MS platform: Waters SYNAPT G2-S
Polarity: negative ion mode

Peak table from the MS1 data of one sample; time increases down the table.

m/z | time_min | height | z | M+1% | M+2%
281.139 | 6.03 | 2.2e3 | - | - | -
432.224 | 6.03 | 1.8e3 | - | - | -
411.202 | 6.03 | 1.4e3 | - | - | -
273.170 | 6.03 | 1.3e3 | - | - | -
255.159 | 6.03 | 8.7e2 | - | - | -
283.154 | 6.03 | 6.2e2 | - | - | -
367.175 | 6.03 | 6.0e2 | - | - | -
232.975 | 6.03 | 5.8e2 | - | - | -
299.186 | 6.03 | 5.8e2 | - | - | -
378.159 | 6.03 | 4.1e2 | - | - | -
321.090 | 6.03 | 3.6e2 | - | - | -
275.005 | 6.03 | 3.4e2 | - | - | -
119.050 | 6.03 | 3.1e2 | - | - | -
558.135 | 6.03 | 2.1e2 | - | - | -
407.007 | 6.04 | 1.8e3 | - | - | -
358.132 | 6.04 | 1.8e3 | - | - | -
457.205 | 6.04 | 1.3e3 | - | - | -
385.186 | 6.04 | 1.2e3 | - | - | -
303.217 | 6.04 | 1.2e3 | - | - | -
375.201 | 6.04 | 1.0e3 | - | - | -
270.171 | 6.04 | 8.6e2 | - | - | -
387.165 | 6.07 | 3.9e3 | - | - | -
475.088 | 6.07 | 1.5e3 | - | - | -
256.155 | 6.07 | 1.4e3 | - | - | -
388.180 | 6.07 | 9.2e2 | - | - | -
317.196 | 6.07 | 7.4e2 | - | - | -
434.945 | 6.09 | 1.3e3 | - | - | -
435.024 | 6.09 | 8.6e2 | - | - | -
213.112 | 6.11 | 2.6e3 | - | - | -
438.648 | 6.11 | 1.5e3 | - | - | -
438.744 | 6.11 | 1.2e3 | - | - | -
438.910 | 6.11 | 1.0e3 | - | - | -
438.872 | 6.11 | 1.0e3 | 3 | 116 | -
690.058 | 6.11 | 7.9e2 | - | - | -
438.824 | 6.11 | 7.9e2 | - | - | -
689.757 | 6.11 | 6.0e2 | - | - | -
438.028 | 6.11 | 4.9e2 | - | - | -
439.038 | 6.12 | 1.6e3 | - | - | -
438.942 | 6.12 | 1.2e3 | 3 | 70 | -
439.003 | 6.12 | 1.1e3 | - | - | -
438.966 | 6.12 | 1.1e3 | - | - | -
690.295 | 6.12 | 9.3e2 | - | - | -
438.707 | 6.12 | 8.6e2 | - | - | -
689.990 | 6.12 | 8.4e2 | - | - | -
438.689 | 6.12 | 7.6e2 | 3 | 123 | -
689.546 | 6.12 | 7.6e2 | - | - | -
438.162 | 6.12 | 7.0e2 | - | - | -
909.373 | 6.12 | 6.7e2 | - | - | -
437.796 | 6.12 | 6.7e2 | - | - | -
690.364 | 6.12 | 6.7e2 | - | - | -
690.174 | 6.12 | 6.5e2 | - | - | -
909.489 | 6.12 | 6.0e2 | - | - | -
437.747 | 6.12 | 5.7e2 | - | - | -
346.133 | 6.12 | 5.6e2 | - | - | -
689.887 | 6.12 | 4.7e2 | 3 | 131 | -
909.907 | 6.12 | 4.0e2 | - | - | -
688.972 | 6.12 | 3.8e2 | - | - | -
690.524 | 6.12 | 3.7e2 | - | - | -
402.170 | 6.14 | 3.7e3 | - | - | -
438.927 | 6.14 | 1.4e3 | 3 | 60 | -
439.141 | 6.14 | 1.2e3 | - | - | -
439.088 | 6.14 | 1.2e3 | - | - | -
438.795 | 6.14 | 1.1e3 | 3 | 61 | -
438.138 | 6.14 | 9.0e2 | - | - | -
690.274 | 6.14 | 8.1e2 | - | - | -
438.718 | 6.14 | 7.8e2 | - | - | -
909.436 | 6.14 | 7.8e2 | - | - | -
909.319 | 6.14 | 7.5e2 | - | - | -
438.011 | 6.14 | 6.9e2 | - | - | -
438.898 | 6.14 | 6.9e2 | 3 | 84 | -
688.901 | 6.14 | 6.8e2 | - | - | -
437.957 | 6.14 | 6.8e2 | - | - | -
690.429 | 6.14 | 6.6e2 | - | - | -
910.308 | 6.14 | 6.3e2 | - | - | -
909.957 | 6.14 | 6.3e2 | - | - | -
909.018 | 6.14 | 6.2e2 | 2 | 103 | -
438.039 | 6.14 | 5.7e2 | - | - | -
909.268 | 6.14 | 5.4e2 | 3 | 217 | -
437.981 | 6.14 | 5.4e2 | - | - | -
688.829 | 6.14 | 5.2e2 | - | - | -
909.395 | 6.14 | 4.9e2 | 3 | 140 | -
689.778 | 6.14 | 4.1e2 | - | - | -
690.343 | 6.14 | 4.0e2 | - | - | -
688.740 | 6.14 | 3.8e2 | - | - | -
438.844 | 6.16 | 1.1e3 | - | - | -
690.157 | 6.16 | 9.8e2 | - | - | -
909.559 | 6.16 | 7.7e2 | - | - | -
438.729 | 6.16 | 7.2e2 | 2 | 80 | -
438.623 | 6.16 | 5.9e2 | - | - | -
908.831 | 6.16 | 5.3e2 | - | - | -
689.740 | 6.16 | 5.0e2 | - | - | -
438.098 | 6.16 | 4.9e2 | - | - | -
689.575 | 6.16 | 4.6e2 | - | - | -
910.281 | 6.16 | 4.2e2 | - | - | -
389.176 | 6.16 | 3.0e2 | - | - | -
387.203 | 6.18 | 3.7e3 | - | - | -
439.225 | 6.18 | 8.0e2 | - | - | -
381.158 | 6.19 | 3.1e3 | - | - | -
431.228 | 6.19 | 2.0e3 | - | - | -
698.308 | 6.19 | 1.9e3 | 2 | 69 | -
